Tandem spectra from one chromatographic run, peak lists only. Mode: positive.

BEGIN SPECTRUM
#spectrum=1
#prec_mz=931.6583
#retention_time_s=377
  468.3326 6%
  467.3278 28%
  466.3247 100%
  449.3165 3%
  448.3139 12%
  392.2843 3%
  313.3173 3%
  312.3149 14%
  295.3057 4%
  294.3017 18%
END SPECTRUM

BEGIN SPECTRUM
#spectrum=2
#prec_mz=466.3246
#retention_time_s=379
  466.3244 7%
  464.2305 6%
  463.2375 3%
  448.3120 5%
  392.2843 7%
  313.3171 6%
  312.3137 24%
  295.3054 26%
  294.3021 100%
  154.9844 5%
END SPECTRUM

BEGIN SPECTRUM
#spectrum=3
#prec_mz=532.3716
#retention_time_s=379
  532.3716 15%
  475.3018 4%
  474.2993 27%
  473.2957 100%
  184.0507 3%
  146.9554 6%
  104.0747 22%
  86.0611 3%
END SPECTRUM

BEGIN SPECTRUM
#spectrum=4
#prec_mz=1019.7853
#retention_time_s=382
  1019.7849 11%
  532.3708 7%
  512.3960 4%
  511.3935 30%
  510.3887 100%
  473.2992 2%
  104.0748 17%
END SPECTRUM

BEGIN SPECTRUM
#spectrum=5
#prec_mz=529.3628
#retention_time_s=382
  529.3613 4%
  500.3257 2%
  499.8243 3%
  474.2993 15%
  473.2959 100%
  146.9561 3%
  104.0747 25%
  86.0615 4%
END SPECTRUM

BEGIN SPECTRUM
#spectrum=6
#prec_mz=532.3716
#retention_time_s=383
  532.3751 17%
  475.3021 4%
  474.2987 30%
  473.2959 100%
  471.2796 2%
  429.2655 2%
  146.9548 7%
  104.0750 22%
  86.0611 4%
END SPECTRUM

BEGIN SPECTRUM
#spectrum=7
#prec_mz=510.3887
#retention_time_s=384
  510.3884 59%
  508.3729 2%
  185.0545 5%
  184.0509 83%
  166.0381 4%
  124.9706 24%
  105.0785 7%
  104.0746 100%
  86.0613 13%
END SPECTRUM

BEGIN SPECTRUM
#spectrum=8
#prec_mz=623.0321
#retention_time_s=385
  623.0320 82%
  558.0157 22%
  540.0042 65%
  477.9854 21%
  475.9894 13%
  455.9821 10%
  393.9633 13%
  341.1975 19%
  324.1903 21%
  323.1866 100%
END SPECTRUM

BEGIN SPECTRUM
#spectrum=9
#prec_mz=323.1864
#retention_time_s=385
  323.1868 100%
  173.0721 4%
  159.0910 6%
  149.0663 5%
  145.0745 5%
  133.0752 5%
  131.0562 4%
  121.0710 7%
  119.0532 8%
  107.0536 4%
END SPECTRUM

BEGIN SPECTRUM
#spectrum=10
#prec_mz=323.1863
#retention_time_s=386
  323.1853 100%
  215.1296 2%
  175.1230 3%
  173.0755 3%
  147.0904 2%
  121.0739 3%
  119.0562 5%
  109.0684 2%
  107.0532 3%
  95.0183 3%
END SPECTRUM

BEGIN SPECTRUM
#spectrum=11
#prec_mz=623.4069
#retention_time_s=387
  558.0148 3%
  540.0032 10%
  477.9858 4%
  475.9890 2%
  393.9631 2%
  342.2020 5%
  341.1980 21%
  325.1964 3%
  324.1900 22%
  323.1866 100%
END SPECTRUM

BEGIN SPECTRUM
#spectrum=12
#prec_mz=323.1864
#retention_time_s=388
  323.1854 100%
  252.9405 3%
  215.1228 3%
  180.0732 3%
  171.0931 3%
  167.1192 3%
  159.0919 5%
  133.0713 3%
  123.0890 4%
  109.0679 4%
END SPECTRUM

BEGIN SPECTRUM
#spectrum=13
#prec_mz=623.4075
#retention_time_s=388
  558.0148 7%
  540.0041 25%
  477.9846 9%
  475.9890 5%
  455.9818 5%
  393.9632 5%
  341.1979 21%
  325.1984 5%
  324.1895 21%
  323.1862 100%
END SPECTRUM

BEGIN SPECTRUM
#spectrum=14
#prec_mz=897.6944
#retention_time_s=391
  395.3076 5%
  319.2992 2%
  318.2965 21%
  317.2928 100%
  299.2808 5%
  133.0211 3%
  93.0204 23%
  85.0657 2%
  75.0068 5%
END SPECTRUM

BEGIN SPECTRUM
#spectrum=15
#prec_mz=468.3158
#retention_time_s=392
  468.3156 16%
  402.7936 29%
  402.2921 44%
  373.2532 18%
  355.2418 11%
  339.2757 27%
  336.7690 50%
  336.2677 100%
  244.1339 10%
  205.1250 14%
END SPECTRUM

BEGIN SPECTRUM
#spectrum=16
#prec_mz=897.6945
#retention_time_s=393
  471.3233 13%
  318.2960 28%
  317.2927 100%
  299.2789 4%
  229.0524 4%
  225.2387 3%
  184.0522 3%
  93.0208 25%
  85.0657 4%
  75.0067 9%
END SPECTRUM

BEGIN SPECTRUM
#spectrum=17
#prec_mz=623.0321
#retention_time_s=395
  623.0320 100%
  558.0146 23%
  541.0070 8%
  540.0034 72%
  477.9851 23%
  475.9896 16%
  455.9834 13%
  415.9644 9%
  413.9712 8%
  393.9625 13%
END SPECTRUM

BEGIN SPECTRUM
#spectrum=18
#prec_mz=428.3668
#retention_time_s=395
  428.3668 100%
  370.2948 4%
  369.2908 19%
  267.2535 6%
  144.0753 13%
  95.0524 2%
  85.9965 3%
  84.9929 80%
END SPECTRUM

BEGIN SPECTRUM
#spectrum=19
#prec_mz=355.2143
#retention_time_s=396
  355.2156 32%
  311.3364 23%
  310.3348 100%
  159.0931 10%
  145.0751 9%
  131.0562 13%
  119.0554 8%
  117.0396 7%
  95.0520 7%
  93.0360 7%
END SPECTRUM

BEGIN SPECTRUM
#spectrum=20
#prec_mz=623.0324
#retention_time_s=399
  623.0319 100%
  558.0154 26%
  541.0062 10%
  540.0037 81%
  477.9852 30%
  475.9879 17%
  455.9819 17%
  415.9646 11%
  413.9701 12%
  393.9626 17%
END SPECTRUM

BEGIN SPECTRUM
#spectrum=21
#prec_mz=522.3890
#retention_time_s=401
  522.3889 100%
  240.0818 32%
  185.0553 5%
  184.0510 93%
  181.0033 26%
  166.0381 6%
  124.9706 36%
  105.0779 4%
  104.0745 69%
  86.0613 15%
END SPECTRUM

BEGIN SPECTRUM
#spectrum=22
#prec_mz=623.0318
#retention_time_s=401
  623.0321 100%
  558.0154 25%
  540.0038 78%
  477.9844 30%
  475.9894 18%
  455.9819 16%
  415.9666 10%
  413.9694 10%
  393.9626 16%
  331.9418 10%
END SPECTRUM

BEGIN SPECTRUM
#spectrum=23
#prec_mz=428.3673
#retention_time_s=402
  428.3669 92%
  370.2953 4%
  369.2911 19%
  267.2524 5%
  144.0752 13%
  85.9968 4%
  84.9930 100%
END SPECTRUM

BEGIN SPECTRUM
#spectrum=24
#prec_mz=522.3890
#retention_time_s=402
  522.3890 99%
  519.2562 7%
  240.0813 24%
  185.0531 7%
  184.0509 100%
  181.0030 27%
  166.0392 6%
  124.9703 39%
  104.0746 80%
  86.0610 19%
END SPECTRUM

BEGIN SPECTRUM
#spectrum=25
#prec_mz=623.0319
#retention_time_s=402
  623.0313 100%
  558.0145 25%
  540.0032 80%
  477.9854 31%
  475.9897 15%
  455.9812 14%
  415.9648 9%
  413.9690 9%
  393.9631 16%
  323.1862 23%
END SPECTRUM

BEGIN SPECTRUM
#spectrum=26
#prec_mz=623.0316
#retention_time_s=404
  623.0320 100%
  558.0157 25%
  540.0039 85%
  477.9846 31%
  475.9903 17%
  455.9821 16%
  415.9657 11%
  413.9707 10%
  393.9631 16%
  323.1862 31%
END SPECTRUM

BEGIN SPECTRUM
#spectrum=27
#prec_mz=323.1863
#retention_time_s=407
  323.1849 100%
  188.0728 21%
  180.0774 13%
  179.0668 14%
  171.0930 14%
  157.0733 20%
  143.0573 12%
  131.0579 13%
  107.0535 14%
  105.0380 14%
END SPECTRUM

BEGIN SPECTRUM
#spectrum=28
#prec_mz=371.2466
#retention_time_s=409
  371.2448 16%
  369.1936 27%
  312.2249 13%
  311.2218 100%
  309.2016 4%
  157.0729 5%
  131.0565 5%
  121.0700 5%
  119.0558 6%
  107.0517 7%
END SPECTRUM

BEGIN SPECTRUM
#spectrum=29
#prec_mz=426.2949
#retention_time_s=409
  426.2933 100%
  369.2943 5%
  362.2927 29%
  346.2979 7%
  339.1544 4%
  197.1094 5%
  173.1083 4%
  139.0326 5%
  138.0228 10%
  84.9933 37%
END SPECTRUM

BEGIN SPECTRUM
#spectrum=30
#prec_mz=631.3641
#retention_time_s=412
  631.3691 59%
  237.1465 54%
  223.1299 51%
  211.1275 90%
  197.1105 91%
  185.1096 52%
  171.0925 99%
  169.0780 60%
  149.0701 100%
  121.0699 78%
END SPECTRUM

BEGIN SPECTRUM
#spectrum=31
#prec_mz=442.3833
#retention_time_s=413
  442.3825 100%
  440.3117 12%
  384.3099 11%
  383.3064 38%
  300.2870 3%
  299.2815 7%
  144.0754 13%
  85.9961 7%
  85.0661 4%
  84.9930 100%
END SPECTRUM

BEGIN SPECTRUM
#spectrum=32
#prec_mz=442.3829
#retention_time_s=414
  442.3831 92%
  440.3107 83%
  384.3069 6%
  383.3079 29%
  376.3095 17%
  360.3149 7%
  299.2835 8%
  152.0407 8%
  144.0753 13%
  84.9929 100%
END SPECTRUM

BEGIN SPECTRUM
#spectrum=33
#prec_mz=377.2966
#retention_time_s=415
  377.2959 27%
  359.2855 2%
  193.1373 3%
  180.1235 11%
  179.1201 100%
  123.0507 6%
  109.0334 3%
END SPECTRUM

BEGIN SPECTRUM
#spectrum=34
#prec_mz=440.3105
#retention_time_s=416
  440.3109 100%
  425.2872 2%
  377.3145 5%
  376.3091 17%
  360.3123 5%
  306.2275 2%
  166.0592 3%
  152.0424 7%
  124.0074 2%
  84.9928 3%
END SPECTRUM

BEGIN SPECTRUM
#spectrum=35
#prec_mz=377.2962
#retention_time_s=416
  377.2960 40%
  359.2817 3%
  321.2308 11%
  193.1379 3%
  180.1231 12%
  179.1197 100%
  154.9835 2%
  123.0508 15%
  109.0329 4%
  107.0538 2%
END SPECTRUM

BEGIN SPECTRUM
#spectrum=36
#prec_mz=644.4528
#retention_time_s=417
  644.4528 100%
  641.5567 2%
  521.5091 2%
  520.5052 4%
  518.4901 2%
  502.4944 5%
  264.2523 3%
  132.0735 12%
  105.0783 2%
  104.0747 36%
END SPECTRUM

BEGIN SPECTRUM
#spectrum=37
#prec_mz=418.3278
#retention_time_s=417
  356.3329 2%
  355.3300 20%
  354.3268 100%
  337.3186 11%
  336.3153 42%
  108.0161 9%
  90.0019 3%
END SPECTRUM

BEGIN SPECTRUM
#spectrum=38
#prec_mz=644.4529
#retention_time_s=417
  644.4528 100%
  641.4169 2%
  520.5069 6%
  518.4929 2%
  502.4939 6%
  500.4768 2%
  264.2523 4%
  132.0736 16%
  105.0776 2%
  104.0746 47%
END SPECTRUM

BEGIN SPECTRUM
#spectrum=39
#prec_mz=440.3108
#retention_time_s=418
  440.3100 100%
  422.2665 4%
  421.2597 8%
  377.3098 7%
  376.3103 20%
  360.3134 6%
  152.0414 5%
  124.0085 3%
  121.0718 3%
  84.9932 12%
END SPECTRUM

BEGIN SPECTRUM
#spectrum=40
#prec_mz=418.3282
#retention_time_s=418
  400.2779 6%
  399.2798 14%
  355.3307 15%
  354.3270 100%
  337.3210 11%
  336.3141 42%
  332.2058 8%
  331.2011 4%
  108.0158 18%
  90.0038 5%
END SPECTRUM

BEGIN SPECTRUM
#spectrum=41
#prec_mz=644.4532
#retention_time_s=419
  644.4518 100%
  641.4140 24%
  521.5090 18%
  520.5078 41%
  518.4898 19%
  503.4982 14%
  502.4937 44%
  500.4787 18%
  264.2534 34%
  104.0747 44%
END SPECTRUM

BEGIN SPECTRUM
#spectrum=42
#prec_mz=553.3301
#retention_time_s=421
  553.3304 100%
  319.1959 100%
  237.1470 37%
  211.1277 98%
  197.1118 37%
  196.1032 47%
  171.0931 49%
  145.0757 37%
  121.0721 40%
  121.0354 45%
END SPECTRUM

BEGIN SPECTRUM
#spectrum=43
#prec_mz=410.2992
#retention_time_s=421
  410.2995 100%
  408.2392 4%
  346.2971 13%
  329.1869 6%
  311.1792 5%
  276.2153 4%
  206.1299 7%
  173.0723 4%
  155.0603 5%
  136.0453 11%
END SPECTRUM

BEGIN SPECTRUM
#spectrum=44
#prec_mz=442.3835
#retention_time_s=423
  442.3845 100%
  440.3105 7%
  439.2933 7%
  384.3064 3%
  383.3073 22%
  281.2684 4%
  144.0748 10%
  109.0695 3%
  85.9954 5%
  84.9929 62%
END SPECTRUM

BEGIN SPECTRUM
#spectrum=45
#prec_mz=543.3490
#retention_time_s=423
  543.3431 8%
  541.3642 14%
  525.3246 12%
  338.1742 9%
  276.0593 14%
  275.0598 100%
  247.0574 7%
  155.0050 8%
  147.0889 10%
  133.0713 7%
END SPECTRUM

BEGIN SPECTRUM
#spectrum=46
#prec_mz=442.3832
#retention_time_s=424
  442.3839 100%
  440.3010 9%
  439.2990 11%
  384.3074 8%
  383.3059 25%
  281.2700 5%
  144.0750 15%
  123.0873 4%
  95.0534 4%
  84.9927 100%
END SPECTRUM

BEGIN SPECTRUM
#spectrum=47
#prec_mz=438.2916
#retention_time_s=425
  438.2936 100%
  377.3064 7%
  376.3116 5%
  184.0514 7%
  159.0940 5%
  154.9853 5%
  144.0542 5%
  121.0355 4%
  105.0395 4%
  84.9930 31%
END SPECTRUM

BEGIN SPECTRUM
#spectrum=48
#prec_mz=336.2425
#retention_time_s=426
  336.2424 51%
  225.1127 12%
  224.1093 100%
  195.0682 8%
  152.0808 3%
END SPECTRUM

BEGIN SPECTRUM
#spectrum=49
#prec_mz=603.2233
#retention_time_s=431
  603.2235 100%
  544.2065 16%
  543.2009 14%
  529.1892 13%
  528.2093 35%
  527.2051 84%
  526.1973 11%
  500.2142 32%
  499.2065 66%
  498.2010 62%
END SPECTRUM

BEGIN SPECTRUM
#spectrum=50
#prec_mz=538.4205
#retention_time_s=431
  538.4200 69%
  185.0563 3%
  184.0508 70%
  124.9700 15%
  105.0784 5%
  104.0746 100%
  86.0608 6%
END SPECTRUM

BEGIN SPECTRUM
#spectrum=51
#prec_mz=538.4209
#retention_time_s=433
  538.4209 74%
  185.0543 3%
  184.0504 60%
  166.0377 3%
  124.9706 19%
  105.0780 8%
  104.0746 100%
  86.0608 6%
END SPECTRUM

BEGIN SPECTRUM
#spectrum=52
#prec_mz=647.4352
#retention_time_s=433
  645.4314 11%
  520.5032 28%
  503.4997 10%
  502.4932 29%
  362.1992 12%
  361.1947 37%
  344.1879 20%
  343.1837 100%
  280.2466 10%
  264.2526 22%
END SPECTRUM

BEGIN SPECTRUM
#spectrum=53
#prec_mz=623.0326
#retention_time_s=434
  623.0322 100%
  558.0148 25%
  541.0068 8%
  540.0035 77%
  477.9847 29%
  475.9911 18%
  455.9822 16%
  415.9655 11%
  413.9693 11%
  393.9637 16%
END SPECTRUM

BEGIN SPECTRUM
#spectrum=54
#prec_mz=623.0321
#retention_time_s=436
  623.0316 100%
  558.0165 22%
  541.0060 9%
  540.0037 75%
  477.9838 28%
  475.9892 16%
  455.9818 14%
  415.9655 10%
  413.9699 10%
  393.9627 13%
END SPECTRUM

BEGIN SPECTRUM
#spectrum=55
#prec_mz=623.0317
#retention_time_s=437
  623.0315 100%
  558.0150 29%
  541.0077 12%
  540.0037 91%
  477.9851 35%
  475.9893 20%
  455.9827 18%
  415.9658 12%
  413.9695 17%
  393.9623 22%
END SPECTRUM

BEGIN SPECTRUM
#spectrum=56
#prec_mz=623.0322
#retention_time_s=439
  623.0316 100%
  558.0148 28%
  540.0043 89%
  477.9852 33%
  475.9900 19%
  455.9814 17%
  415.9666 11%
  413.9697 11%
  393.9622 19%
  331.9426 11%
END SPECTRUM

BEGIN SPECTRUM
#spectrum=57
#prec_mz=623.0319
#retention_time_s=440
  623.0317 100%
  558.0157 25%
  540.0031 77%
  477.9854 28%
  475.9885 15%
  455.9818 14%
  415.9654 10%
  413.9704 10%
  393.9628 15%
  331.9409 9%
END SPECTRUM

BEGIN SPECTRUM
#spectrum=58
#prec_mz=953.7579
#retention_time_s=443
  423.3398 6%
  347.3321 3%
  346.3292 24%
  345.3259 100%
  327.3143 5%
  133.0210 2%
  93.0205 19%
  75.0068 4%
END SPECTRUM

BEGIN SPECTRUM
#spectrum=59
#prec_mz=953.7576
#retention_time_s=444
  423.3401 5%
  347.3314 3%
  346.3292 24%
  345.3257 100%
  327.3145 5%
  133.0212 3%
  113.1012 2%
  93.0205 23%
  85.0655 2%
  75.0068 6%
END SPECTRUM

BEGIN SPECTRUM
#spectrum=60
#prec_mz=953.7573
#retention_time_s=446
  554.2625 28%
  553.2545 100%
  499.3559 24%
  425.3139 11%
  424.3176 50%
  346.3296 23%
  345.3240 95%
  327.3143 8%
  93.0208 12%
  75.0065 8%
END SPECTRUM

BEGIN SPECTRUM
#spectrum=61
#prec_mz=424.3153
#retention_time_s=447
  424.3151 100%
  409.2913 3%
  361.3173 3%
  360.3145 13%
  248.1813 2%
  220.1479 4%
  206.1311 2%
  178.0973 3%
  150.0628 6%
  136.0454 7%
END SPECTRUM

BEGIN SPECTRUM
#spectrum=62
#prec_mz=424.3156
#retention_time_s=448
  424.3152 100%
  422.3017 3%
  409.2923 4%
  361.3168 4%
  360.3144 16%
  220.1482 5%
  206.1303 2%
  178.0977 2%
  150.0629 7%
  136.0454 9%
END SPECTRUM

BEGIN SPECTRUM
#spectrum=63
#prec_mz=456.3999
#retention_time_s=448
  456.3987 100%
  398.3274 5%
  397.3233 15%
  313.3001 2%
  295.2852 3%
  145.0773 2%
  144.0748 12%
  85.9967 3%
  84.9929 67%
END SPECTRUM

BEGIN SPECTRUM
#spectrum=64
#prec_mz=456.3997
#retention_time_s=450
  456.3993 100%
  453.2579 2%
  398.3249 5%
  397.3224 16%
  295.2875 2%
  184.0504 2%
  144.0751 7%
  109.0707 2%
  85.9968 3%
  84.9930 72%
END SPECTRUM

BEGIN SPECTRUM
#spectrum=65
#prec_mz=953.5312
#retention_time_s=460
  953.5303 100%
  791.4787 2%
  706.3535 1%
  705.3468 3%
  701.4830 1%
  653.3068 1%
  652.3024 3%
  651.3000 9%
  639.4026 1%
  463.2409 1%
END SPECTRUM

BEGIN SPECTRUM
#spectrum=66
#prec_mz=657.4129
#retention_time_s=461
  657.4142 100%
  655.3980 79%
  654.5709 11%
  373.1896 10%
  371.1723 11%
  357.1917 15%
  356.1808 9%
  355.1786 45%
  341.1977 15%
  339.1817 27%
END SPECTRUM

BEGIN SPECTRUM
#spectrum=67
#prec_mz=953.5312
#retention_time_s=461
  953.5322 100%
  951.5648 5%
  705.3506 4%
  652.3032 5%
  651.3040 8%
  641.4114 4%
  639.4106 5%
  481.2603 4%
  451.2451 4%
  184.0501 3%
END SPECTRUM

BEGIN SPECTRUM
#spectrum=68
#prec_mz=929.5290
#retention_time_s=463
  929.5303 100%
  768.4850 1%
  767.4753 1%
  680.3303 1%
  679.3313 3%
  654.3201 2%
  653.3144 5%
  566.5454 1%
  451.2523 1%
  184.0483 1%
END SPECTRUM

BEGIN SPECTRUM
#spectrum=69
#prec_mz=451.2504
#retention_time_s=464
  451.2503 100%
  449.2965 2%
  449.2252 2%
  184.0473 3%
  159.0942 1%
  154.9847 26%
  135.0512 1%
  124.9081 5%
  119.0545 2%
  98.9512 9%
END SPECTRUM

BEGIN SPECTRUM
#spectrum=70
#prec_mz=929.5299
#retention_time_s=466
  929.5311 100%
  767.4679 2%
  680.3383 2%
  679.3341 4%
  654.3215 3%
  653.3138 5%
  566.5472 3%
  451.2487 2%
  333.2291 2%
  184.0507 5%
END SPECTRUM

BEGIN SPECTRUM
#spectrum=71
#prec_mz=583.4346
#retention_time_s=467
  583.4335 100%
  543.2374 49%
  451.2520 70%
  307.2131 48%
  241.1796 40%
  161.1079 37%
  159.0918 50%
  149.1043 42%
  133.0727 48%
  119.0551 44%
END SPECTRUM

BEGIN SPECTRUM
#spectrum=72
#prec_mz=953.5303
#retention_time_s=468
  953.5312 100%
  951.5782 2%
  791.4733 2%
  680.3283 1%
  679.3331 6%
  678.3203 2%
  677.3168 7%
  639.4047 4%
  405.1294 2%
  184.0508 3%
END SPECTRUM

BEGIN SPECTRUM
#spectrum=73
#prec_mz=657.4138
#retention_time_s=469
  657.4131 100%
  655.3978 68%
  654.5671 23%
  357.1944 27%
  355.1779 49%
  341.1963 76%
  340.1893 73%
  339.1824 49%
  325.1667 32%
  311.1488 57%
END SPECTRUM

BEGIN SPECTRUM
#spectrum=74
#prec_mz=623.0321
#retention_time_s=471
  623.0319 100%
  558.0152 27%
  541.0043 10%
  540.0034 81%
  477.9847 27%
  475.9904 17%
  455.9818 16%
  415.9647 10%
  413.9701 12%
  393.9626 18%
END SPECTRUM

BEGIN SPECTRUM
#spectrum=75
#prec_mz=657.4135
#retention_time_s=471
  657.4120 100%
  655.5685 14%
  655.3975 66%
  654.5677 30%
  357.1949 25%
  355.1773 50%
  341.1962 36%
  340.1867 26%
  339.1821 36%
  311.1504 27%
END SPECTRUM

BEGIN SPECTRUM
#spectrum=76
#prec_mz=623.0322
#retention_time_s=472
  623.0327 100%
  558.0150 27%
  541.0084 10%
  540.0043 91%
  477.9848 32%
  475.9893 18%
  455.9821 18%
  415.9656 13%
  413.9707 11%
  393.9622 20%
END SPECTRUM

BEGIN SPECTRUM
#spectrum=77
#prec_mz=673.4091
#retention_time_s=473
  673.4068 98%
  671.3933 79%
  546.5219 34%
  371.1735 72%
  357.1927 39%
  356.1867 41%
  355.1763 100%
  339.1830 60%
  339.1453 56%
  311.1485 39%
END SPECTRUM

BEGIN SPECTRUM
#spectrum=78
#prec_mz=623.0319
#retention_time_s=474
  623.0324 100%
  558.0146 26%
  541.0065 10%
  540.0037 82%
  477.9852 33%
  475.9883 18%
  455.9817 17%
  413.9698 12%
  393.9630 19%
  331.9435 11%
END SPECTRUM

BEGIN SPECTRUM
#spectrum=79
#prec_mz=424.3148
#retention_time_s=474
  424.3159 100%
  360.3116 22%
  191.0841 7%
  173.0729 5%
  169.0486 6%
  159.0920 5%
  157.0791 4%
  154.9829 5%
  145.0793 5%
  140.0416 4%
END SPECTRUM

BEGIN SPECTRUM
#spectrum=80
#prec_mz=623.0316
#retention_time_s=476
  623.0322 100%
  558.0151 27%
  540.0037 90%
  477.9851 38%
  475.9886 22%
  455.9813 19%
  415.9660 13%
  413.9707 14%
  393.9625 22%
  331.9424 10%
END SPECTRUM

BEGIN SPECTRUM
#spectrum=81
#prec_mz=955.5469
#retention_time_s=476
  955.5460 100%
  794.4919 1%
  793.4958 1%
  681.3370 1%
  680.3345 3%
  679.3314 9%
  517.2738 1%
  333.2303 1%
END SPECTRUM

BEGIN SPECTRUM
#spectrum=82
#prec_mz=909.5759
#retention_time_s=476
  909.5769 40%
  907.5348 39%
  906.5325 100%
  905.5286 60%
  849.5466 4%
  655.3265 6%
  654.3230 4%
  653.3149 6%
  460.3082 4%
  459.3093 9%
END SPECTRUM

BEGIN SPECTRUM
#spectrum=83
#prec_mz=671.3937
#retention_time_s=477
  671.3961 100%
  669.3909 41%
  546.5253 45%
  371.1738 60%
  357.1939 58%
  356.1825 49%
  355.1786 92%
  341.1951 31%
  340.1891 48%
  339.1815 55%
END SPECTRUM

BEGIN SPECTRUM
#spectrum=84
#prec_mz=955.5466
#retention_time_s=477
  955.5461 100%
  794.4970 1%
  793.4888 2%
  681.3386 1%
  680.3360 4%
  679.3330 12%
  517.2769 1%
  333.2319 1%
END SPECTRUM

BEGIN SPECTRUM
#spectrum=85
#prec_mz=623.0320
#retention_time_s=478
  623.0323 100%
  558.0143 27%
  540.0040 84%
  477.9850 28%
  475.9893 19%
  455.9815 16%
  415.9653 11%
  413.9693 10%
  393.9629 16%
  331.9421 11%
END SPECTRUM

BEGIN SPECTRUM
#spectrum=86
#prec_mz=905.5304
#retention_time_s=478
  905.5287 100%
  902.6341 2%
  743.4885 2%
  655.3287 4%
  653.3171 6%
  541.3716 4%
  323.2129 2%
  313.2604 4%
  184.0501 5%
  104.0738 2%
END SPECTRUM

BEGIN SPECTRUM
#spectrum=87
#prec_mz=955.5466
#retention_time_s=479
  955.5453 100%
  794.4965 1%
  793.4890 2%
  706.3528 1%
  705.3524 2%
  680.3362 1%
  679.3303 3%
  654.3163 2%
  653.3144 7%
  307.2152 1%
END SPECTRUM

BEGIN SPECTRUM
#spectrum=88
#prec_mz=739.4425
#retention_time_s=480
  739.4419 100%
  737.4730 4%
  491.2590 12%
  490.2437 5%
  489.2408 15%
  361.2644 3%
  305.1956 4%
  185.0543 3%
  184.0506 49%
  133.0743 3%
END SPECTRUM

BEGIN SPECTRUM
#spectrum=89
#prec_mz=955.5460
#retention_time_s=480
  955.5460 100%
  793.4909 1%
  706.3521 1%
  705.3486 3%
  679.3334 1%
  654.3218 3%
  653.3157 10%
  542.3754 1%
  541.3672 2%
  491.2607 1%
END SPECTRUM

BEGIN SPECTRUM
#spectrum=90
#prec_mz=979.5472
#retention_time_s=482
  979.5468 100%
  817.4939 1%
  706.3522 2%
  705.3485 6%
  678.3228 3%
  677.3176 7%
  542.3696 1%
  541.3732 1%
  405.1306 1%
  184.0496 1%
END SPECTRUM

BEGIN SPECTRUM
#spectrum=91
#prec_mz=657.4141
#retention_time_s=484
  657.4120 64%
  655.5687 17%
  655.4000 100%
  654.5651 32%
  371.1742 19%
  357.1913 19%
  356.1834 17%
  355.1782 71%
  341.1970 25%
  339.1818 35%
END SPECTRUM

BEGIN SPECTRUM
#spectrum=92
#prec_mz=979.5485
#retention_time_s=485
  979.5433 100%
  977.5911 12%
  976.6507 9%
  975.6334 9%
  677.3158 7%
  675.4015 8%
  660.4236 10%
  659.4214 7%
  315.1835 8%
  184.0500 16%
END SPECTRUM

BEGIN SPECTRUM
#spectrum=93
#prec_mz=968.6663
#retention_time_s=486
  968.6659 100%
  688.2977 2%
  563.3726 8%
  562.3738 20%
  546.3670 5%
  545.3651 23%
  544.3608 58%
  314.0894 9%
  132.0726 4%
  104.0753 6%
END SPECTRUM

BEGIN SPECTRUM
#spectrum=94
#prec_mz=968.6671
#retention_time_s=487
  968.6658 100%
  563.3793 11%
  562.3743 24%
  546.3746 5%
  545.3637 21%
  544.3632 67%
  314.0870 11%
  184.0501 4%
  132.0726 4%
  104.0747 9%
END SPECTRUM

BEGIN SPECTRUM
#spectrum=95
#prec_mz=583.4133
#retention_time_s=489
  333.2311 80%
  309.2305 61%
  199.1264 62%
  173.1088 71%
  171.0920 68%
  161.1079 60%
  157.0755 79%
  145.0738 100%
  133.0727 64%
  119.0558 79%
END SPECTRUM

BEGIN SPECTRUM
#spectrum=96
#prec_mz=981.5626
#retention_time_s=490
  981.5624 100%
  820.5182 1%
  819.5072 1%
  706.3511 1%
  705.3459 3%
  681.3380 1%
  680.3331 3%
  679.3325 7%
  517.2711 1%
  347.0874 1%
END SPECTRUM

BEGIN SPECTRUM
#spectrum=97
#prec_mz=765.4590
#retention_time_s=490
  765.4584 100%
  518.2767 3%
  517.2739 10%
  490.2449 5%
  489.2418 16%
  429.3723 1%
  428.3666 3%
  305.1979 1%
  185.0546 2%
  184.0508 38%
END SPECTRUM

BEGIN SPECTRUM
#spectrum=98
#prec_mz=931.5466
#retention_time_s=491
  931.5460 100%
  929.5809 5%
  928.6647 4%
  765.4546 9%
  679.3325 7%
  655.3199 5%
  567.5551 4%
  566.5501 11%
  517.2675 4%
  184.0503 5%
END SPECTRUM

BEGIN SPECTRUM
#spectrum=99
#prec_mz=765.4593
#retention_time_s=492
  765.4578 34%
  763.4794 2%
  631.4678 2%
  517.2755 5%
  490.2481 2%
  489.2428 7%
  429.3711 3%
  428.3688 4%
  185.0535 3%
  184.0505 100%
END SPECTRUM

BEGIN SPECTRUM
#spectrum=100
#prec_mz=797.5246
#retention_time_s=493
  613.5554 3%
  359.2458 3%
  334.2353 3%
  333.2304 11%
  267.1953 2%
  185.0535 7%
  184.0505 100%
  161.1079 3%
  119.0550 3%
  104.0751 5%
END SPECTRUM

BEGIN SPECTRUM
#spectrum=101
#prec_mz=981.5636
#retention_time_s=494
  981.5621 100%
  979.6532 2%
  979.6094 2%
  978.6406 2%
  819.5034 2%
  705.3399 3%
  680.3410 2%
  679.3285 11%
  653.3131 1%
  184.0499 2%
END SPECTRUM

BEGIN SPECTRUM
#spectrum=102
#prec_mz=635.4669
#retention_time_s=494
  635.4631 87%
  633.4291 50%
  387.2032 50%
  355.1788 48%
  333.2334 47%
  324.1931 100%
  315.1811 53%
  171.0957 41%
  121.0713 49%
  119.0554 48%
END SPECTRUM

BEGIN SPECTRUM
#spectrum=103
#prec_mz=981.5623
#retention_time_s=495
  981.5627 100%
  979.6288 1%
  819.5067 1%
  732.3680 2%
  731.3618 4%
  705.3492 1%
  679.3361 4%
  654.3176 1%
  653.3155 3%
  184.0541 1%
END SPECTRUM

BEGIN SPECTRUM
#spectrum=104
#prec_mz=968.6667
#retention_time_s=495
  968.6665 100%
  563.3751 11%
  562.3744 19%
  546.3690 4%
  545.3670 24%
  544.3607 55%
  355.1780 2%
  314.0865 11%
  132.0723 4%
  104.0745 9%
END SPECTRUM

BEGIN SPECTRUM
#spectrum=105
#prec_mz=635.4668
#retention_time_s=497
  635.4639 47%
  633.4211 22%
  387.2051 100%
  369.1959 47%
  307.2141 67%
  293.2116 23%
  215.1574 24%
  159.0919 28%
  145.0744 25%
  119.0557 23%
END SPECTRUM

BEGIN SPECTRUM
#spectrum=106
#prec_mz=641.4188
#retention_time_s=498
  641.4172 100%
  639.4182 36%
  520.5059 7%
  518.4915 9%
  500.4775 8%
  388.2094 8%
  387.2044 33%
  369.1941 17%
  357.1937 9%
  355.1791 17%
END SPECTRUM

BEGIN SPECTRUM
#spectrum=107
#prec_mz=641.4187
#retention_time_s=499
  641.4175 100%
  639.4078 16%
  520.5030 9%
  518.4897 15%
  502.4941 8%
  500.4779 12%
  387.2049 8%
  357.1938 6%
  355.1786 11%
  262.2374 9%
END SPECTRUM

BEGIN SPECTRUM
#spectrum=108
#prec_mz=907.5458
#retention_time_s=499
  907.5460 100%
  905.5598 3%
  765.4604 3%
  741.4553 5%
  738.4581 3%
  658.3487 3%
  657.3453 6%
  653.3102 3%
  184.0503 5%
  104.0756 2%
END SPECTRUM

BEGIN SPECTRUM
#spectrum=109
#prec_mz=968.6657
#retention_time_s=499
  968.6653 100%
  966.6254 3%
  563.3768 7%
  562.3718 21%
  546.3676 4%
  545.3646 27%
  544.3615 67%
  314.0863 9%
  132.0747 5%
  104.0751 4%
END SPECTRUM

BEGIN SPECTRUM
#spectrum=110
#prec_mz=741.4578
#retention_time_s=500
  741.4572 100%
  739.5517 2%
  738.5499 3%
  555.4927 3%
  493.2686 2%
  492.2599 9%
  491.2573 31%
  307.2139 4%
  184.0510 16%
  135.0886 2%
END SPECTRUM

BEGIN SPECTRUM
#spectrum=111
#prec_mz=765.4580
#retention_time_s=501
  765.4581 100%
  763.5047 7%
  517.2762 3%
  516.2635 3%
  515.2579 13%
  492.2636 4%
  491.2564 11%
  428.3675 3%
  185.0541 4%
  184.0509 85%
END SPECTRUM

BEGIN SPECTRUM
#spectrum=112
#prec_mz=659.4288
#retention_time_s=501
  659.4276 100%
  657.4146 47%
  656.4205 26%
  371.1736 24%
  357.1946 32%
  355.1789 21%
  343.2123 21%
  341.1992 23%
  339.1831 21%
  327.2165 16%
END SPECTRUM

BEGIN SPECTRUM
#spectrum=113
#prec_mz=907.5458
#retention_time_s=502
  907.5453 100%
  904.6006 1%
  851.5538 1%
  765.4587 1%
  745.4917 1%
  738.4517 1%
  657.3495 1%
  656.3346 3%
  655.3309 10%
  104.0740 1%
END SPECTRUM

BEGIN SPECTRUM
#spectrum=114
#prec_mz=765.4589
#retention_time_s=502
  765.4579 18%
  763.5026 8%
  762.5887 2%
  762.4968 3%
  515.2563 3%
  497.3056 2%
  491.2566 3%
  428.3674 4%
  185.0541 4%
  184.0507 100%
END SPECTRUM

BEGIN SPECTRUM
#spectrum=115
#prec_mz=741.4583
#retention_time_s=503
  741.4573 100%
  738.5496 2%
  555.4945 2%
  494.2758 4%
  493.2731 11%
  491.2524 2%
  490.2472 3%
  489.2433 11%
  313.2581 2%
  184.0512 16%
END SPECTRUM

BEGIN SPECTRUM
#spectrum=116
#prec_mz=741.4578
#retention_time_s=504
  741.4574 100%
  495.2787 1%
  494.2767 3%
  493.2729 12%
  491.2548 2%
  490.2440 3%
  489.2416 14%
  305.1967 1%
  184.0507 17%
  133.0728 1%
END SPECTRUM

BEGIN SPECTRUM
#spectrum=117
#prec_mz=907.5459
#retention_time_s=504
  907.5458 100%
  905.5915 4%
  904.6099 5%
  851.5530 4%
  742.4570 2%
  741.4518 9%
  738.4600 4%
  655.3313 6%
  538.5189 4%
  184.0478 4%
END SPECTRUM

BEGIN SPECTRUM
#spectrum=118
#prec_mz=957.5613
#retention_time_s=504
  957.5640 100%
  955.6224 4%
  955.5526 3%
  791.4700 3%
  705.3534 3%
  656.3314 3%
  655.3327 9%
  641.4113 2%
  639.3926 2%
  309.2290 2%
END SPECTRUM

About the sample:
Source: Sarcophyton trocheliophorum
MS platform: maXis
Preparation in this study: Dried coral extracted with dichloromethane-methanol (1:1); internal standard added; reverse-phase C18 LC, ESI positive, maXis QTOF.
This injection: latitude and longitude as deposited: 7.18 N, 134.36 E; material: soft coral tissue, dried; method: C18 reverse phase, ESI positive, maXis; extract: dichloromethane-methanol (1:1)
Dataset: Sarcophyton coral samples from Palau
Accession: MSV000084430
